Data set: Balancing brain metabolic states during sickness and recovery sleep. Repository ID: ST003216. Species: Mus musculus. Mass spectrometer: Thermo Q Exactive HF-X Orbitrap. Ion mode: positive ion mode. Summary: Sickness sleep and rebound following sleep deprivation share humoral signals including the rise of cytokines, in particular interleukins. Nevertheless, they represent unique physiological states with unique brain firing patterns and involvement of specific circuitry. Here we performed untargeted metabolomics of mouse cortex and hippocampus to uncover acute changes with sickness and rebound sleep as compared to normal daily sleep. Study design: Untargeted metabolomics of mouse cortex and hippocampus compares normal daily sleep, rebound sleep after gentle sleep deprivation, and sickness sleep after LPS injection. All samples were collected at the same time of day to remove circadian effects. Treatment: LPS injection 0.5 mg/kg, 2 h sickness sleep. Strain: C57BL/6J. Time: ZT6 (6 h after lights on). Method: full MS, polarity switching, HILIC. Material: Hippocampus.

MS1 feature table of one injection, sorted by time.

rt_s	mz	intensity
977	338.831	3.4e6
977	370.753	2.5e6
977	238.875	1.3e6
977	234.840	1.1e6
977	372.751	1.1e6
977	140.917	9.6e5
977	292.836	9.0e5
977	176.880	7.0e5
977	378.785	6.5e5
977	278.829	5.1e5
977	440.786	5.1e5
977	176.879	4.2e5
977	478.741	3.7e5
977	738.656	3.6e5
977	176.881	3.1e5
978	276.831	1.8e6
978	376.787	1.8e6
978	438.788	1.3e6
978	638.700	1.1e6
978	414.743	9.4e5
978	476.744	8.5e5
978	454.697	8.2e5
978	490.751	7.9e5
978	538.744	6.3e5
978	576.700	6.1e5
978	640.698	5.6e5
978	552.655	4.3e5
978	590.707	4.2e5
978	416.741	3.2e5
978	776.612	3.1e5
978	318.783	3.1e5
978	288.006	2.8e5
979	290.838	4.9e6
979	135.101	2.7e6
979	452.699	1.6e6
979	254.881	1.2e6
979	366.750	1.2e6
979	390.794	8.3e5
979	676.656	6.5e5
979	508.666	5.9e5
979	514.699	5.5e5
979	590.611	5.4e5
979	94.922	4.8e5
979	176.857	4.5e5
979	592.609	3.3e5
979	554.653	2.9e5
979	614.655	2.9e5
980	243.980	1.0e6
980	198.923	5.1e5
981	690.663	3.3e5
982	368.748	3.8e5
984	330.792	5.8e5
984	422.716	5.1e5
984	504.662	4.0e5
984	466.706	2.8e5
985	428.750	3.7e5
986	328.794	2.1e6
987	542.714	9.2e5
987	176.966	3.8e5
987	642.670	3.6e5
989	504.758	1.2e6
989	312.820	8.8e5
989	526.740	5.3e5
989	718.678	4.3e5
989	506.756	3.7e5
989	544.712	2.9e5
990	122.081	2.1e6
990	466.802	1.9e6
990	274.864	1.6e6
990	642.766	9.2e5
990	488.784	7.9e5
990	680.722	6.6e5
990	468.800	3.7e5
990	702.704	3.5e5
990	296.846	3.2e5
991	114.066	3.7e6
991	428.846	3.2e6
991	450.828	1.5e6
991	216.925	9.5e5
991	664.748	4.7e5
991	430.844	4.3e5
991	818.730	3.4e5
993	118.086	6.0e6
993	130.050	3.0e6
993	236.909	2.7e6
993	604.810	1.1e6
993	626.792	7.8e5
993	277.094	4.4e5
993	780.774	4.2e5
993	472.810	3.7e5
993	802.756	3.5e5
994	258.891	3.4e5
995	122.081	2.7e6
995	412.872	2.3e6
995	434.855	4.8e5
995	176.975	4.6e5
996	212.089	3.1e5
997	390.890	2.8e6
997	588.836	1.4e6
997	566.854	1.2e6
997	764.801	5.5e5
997	610.818	4.7e5
997	147.076	2.9e5
998	220.935	8.7e5
998	572.862	7.9e5
998	176.966	4.6e5
1001	176.967	5.9e5
1002	130.050	3.0e6
1002	742.818	8.3e5
1003	114.066	3.6e6
1003	748.827	3.3e5
1004	176.975	1.1e6
1004	396.898	8.8e5
1004	212.099	6.3e5
1004	194.001	4.4e5
1004	212.102	3.5e5
1005	217.998	3.2e6
1005	132.102	2.5e6
1006	176.975	6.7e5
1006	176.990	5.5e5
1008	176.951	6.0e5
1010	196.002	4.4e5
1010	212.089	3.8e5
1013	148.060	2.8e5
1014	104.070	5.1e6
1014	122.081	3.1e6
1014	214.091	2.5e6
1015	114.066	3.5e6
1016	374.917	4.5e6
1016	143.107	1.7e6
1016	308.091	9.3e5
1016	176.990	5.7e5
1017	124.097	2.4e6
1019	98.984	1.1e6
1021	194.084	4.8e6
1021	212.089	4.6e5
1024	902.809	3.6e5
1025	114.066	3.8e6
1025	171.113	2.7e6
1025	176.965	3.9e5
1026	176.967	7.4e5
1028	130.050	2.9e6
1028	550.880	2.5e6
1028	212.089	4.4e5
1028	352.922	2.8e5
1030	176.967	5.6e5
1032	352.922	2.8e5
1033	130.050	3.3e6
1035	171.113	2.7e6
1035	176.966	6.3e5
1037	726.846	9.2e5
1039	176.976	7.3e5
1039	212.102	4.9e5
1039	352.946	3.3e5
1041	114.066	3.7e6
1041	130.050	2.9e6
1041	171.113	2.5e6
1043	176.967	5.1e5
1046	98.984	1.1e6
1048	122.081	2.6e6
1050	130.050	3.0e6
1050	176.990	6.2e5
1050	574.826	3.7e5
1051	136.021	1.4e6
1053	114.066	3.5e6
1053	728.806	5.5e5
1055	104.071	4.5e6
1055	176.953	6.6e5
1057	130.050	3.3e6
1057	239.967	3.0e5
1058	352.947	3.1e5
1059	118.086	5.9e6
1059	135.101	2.6e6
1059	212.071	4.1e5
1060	369.961	8.5e5
1060	176.967	7.3e5
1060	212.089	4.7e5
1060	193.993	2.9e5
1061	98.984	1.1e6
1061	177.974	9.5e5
1061	88.233	3.4e5
1063	114.066	3.5e6
1064	130.050	3.2e6
1064	354.939	1.1e6
1064	176.967	6.6e5
1064	88.232	4.5e5
1064	371.101	4.2e5
1065	122.081	2.6e6
1065	195.001	3.9e5
1066	352.923	3.2e5
1068	217.998	3.1e6
1068	171.113	3.0e6
1068	132.102	2.2e6
1068	199.987	9.6e5
1068	124.087	7.9e5
1068	280.993	7.5e5
1069	104.070	4.6e6
1070	257.977	4.6e5
1072	176.990	6.4e5
1074	124.097	2.3e6
1075	132.102	2.4e6
1075	415.930	2.8e5
1076	194.084	4.8e6
1076	214.091	2.8e6
1078	529.902	3.4e5
1079	158.961	2.9e6
1079	98.984	1.1e6
1079	352.948	3.1e5
1083	176.991	5.9e5
1084	130.050	2.7e6
1085	178.975	1.0e6
1088	704.862	2.2e6
1090	176.967	6.1e5
1090	212.089	4.8e5
1090	212.089	4.4e5
1090	352.924	3.2e5
1093	104.070	4.6e6
1093	124.097	2.1e6
1094	374.904	5.3e5
1094	113.060	3.7e5
1094	352.948	3.0e5
1096	124.087	6.1e5
1097	352.922	3.1e5
1099	135.101	2.6e6
1099	212.090	4.4e5
1099	352.922	3.2e5
1100	124.097	2.3e6
1100	213.095	4.3e5
1101	214.091	2.6e6
1101	394.891	9.1e5
1101	195.088	3.7e5
1104	130.050	3.5e6
1106	550.868	9.0e5
1106	176.990	6.6e5
1106	352.948	3.2e5
1106	530.903	2.9e5
1109	194.084	4.8e6
1109	104.071	4.8e6
1109	239.139	3.1e6
1109	171.113	3.0e6
1109	132.102	2.3e6
1109	124.087	6.6e5
1111	353.938	1.0e6
1111	212.069	3.7e5
1114	194.001	5.7e5
1114	212.101	5.2e5
1115	392.914	3.3e5
1117	904.771	4.3e5
1117	176.977	3.4e5
1118	259.966	6.8e5
1118	176.967	5.9e5
1118	212.089	4.3e5
1122	124.087	6.3e5
1122	352.923	3.0e5
1123	130.050	3.0e6
1123	214.099	4.2e5
1125	135.101	2.7e6
1125	143.107	1.8e6
1125	411.917	3.8e5
1126	114.066	3.0e6
1126	235.966	1.6e6
1130	114.066	3.2e6
1131	880.826	7.2e5
1131	176.990	6.6e5
1131	212.090	5.3e5
1134	124.097	2.4e6
1134	143.107	1.8e6
1134	552.856	1.5e6
1134	136.021	1.4e6
1134	352.925	3.4e5
1134	160.133	2.7e5
1135	158.961	2.7e6
1136	114.066	3.9e6
1136	376.893	1.2e6
1136	728.822	6.2e5
1136	176.967	5.6e5
1136	536.884	5.2e5
1136	176.953	5.1e5
1136	176.991	4.5e5
1136	393.919	4.1e5
1136	352.923	3.6e5
1136	904.785	2.9e5
1137	194.001	4.0e5
1139	552.844	1.7e6
1140	104.071	4.5e6
1140	171.113	3.0e6
1140	136.022	1.4e6
1140	212.089	4.3e5
1141	212.101	4.0e5
1141	253.964	3.4e5
1141	398.875	3.3e5
1144	119.039	4.4e5
1145	212.119	4.2e5
1146	123.040	5.1e5
1146	143.040	4.2e5
1146	217.180	3.3e5
1147	130.050	3.6e6
1148	114.066	3.3e6
1149	136.062	1.9e6
1149	124.087	6.7e5
1149	236.938	4.5e5
1151	220.935	7.8e5
1152	86.060	1.2e6
1153	194.084	3.9e6
1153	122.081	2.7e6
1153	271.975	2.7e5
1153	400.243	2.7e5
1154	223.063	2.0e6
1154	276.930	6.6e5
1154	383.217	3.3e5
1155	161.096	1.0e6
1155	234.185	8.8e5
1155	194.117	5.6e5
1155	201.148	5.3e5
1155	220.133	4.8e5
1155	229.180	3.3e5
1155	365.207	2.8e5
1155	374.894	2.7e5
1156	327.253	4.9e6
1156	488.394	4.7e6
1156	254.948	7.4e5
1156	391.284	5.8e5
1156	280.162	4.5e5
1156	416.873	3.5e5
1156	310.201	3.3e5
1156	236.909	2.9e5
1156	211.169	2.8e5
1157	355.284	5.1e6
1157	132.102	2.8e6
1157	228.196	1.4e6
1157	419.315	5.2e5
1157	680.479	4.4e5
1157	447.346	3.3e5
1157	194.154	3.1e5
1157	272.258	3.1e5
1159	663.453	1.6e6
1159	224.201	1.0e6
1159	282.279	5.7e5
1159	310.310	5.3e5
1159	275.175	5.2e5
1159	256.263	4.1e5
1159	209.190	3.6e5
1159	321.315	3.0e5
1159	197.153	2.8e5
1159	537.355	2.7e5
1160	544.457	5.3e6
1160	247.180	2.1e6
1160	233.190	1.7e6
1160	647.458	1.6e6
1160	383.315	1.4e6
1160	572.488	1.1e6
1160	191.085	9.1e5
1160	228.232	8.5e5
1160	250.180	8.4e5
1160	200.201	6.5e5
1160	249.196	5.6e5
1160	284.294	5.0e5
1160	172.169	4.9e5
1160	210.185	3.8e5
1160	222.185	3.6e5
1160	179.070	3.1e5
1160	165.127	3.0e5
1160	161.060	3.0e5
1161	219.047	5.2e5
1161	236.074	4.3e5
1161	186.185	4.2e5
1161	205.159	4.2e5
1161	191.143	3.1e5
1162	124.087	1.7e6
1162	146.980	9.4e5
1163	104.071	2.6e6
1163	144.982	2.0e6
1163	250.988	1.3e6
1163	122.096	6.8e5
1163	268.014	4.0e5
1163	311.164	3.4e5
1164	128.107	4.0e6
1169	195.113	5.0e5
1172	194.084	2.3e6
1173	128.107	5.2e6
1177	274.274	2.8e5
1181	239.139	2.8e6
1181	98.071	2.8e5
1191	202.180	5.1e5
1192	194.084	2.1e6
1192	902.816	1.3e6
1193	217.107	2.3e6
1193	284.294	6.0e5
1194	128.107	4.0e6
1194	876.801	3.4e5
1195	124.087	3.4e6
1196	903.819	7.5e5
1198	85.076	1.5e6
1198	101.071	3.5e5
1198	98.071	3.2e5
1198	110.071	3.1e5
1199	104.071	2.1e6
1201	130.050	2.5e6
1201	112.087	2.9e5
1209	114.066	3.0e6
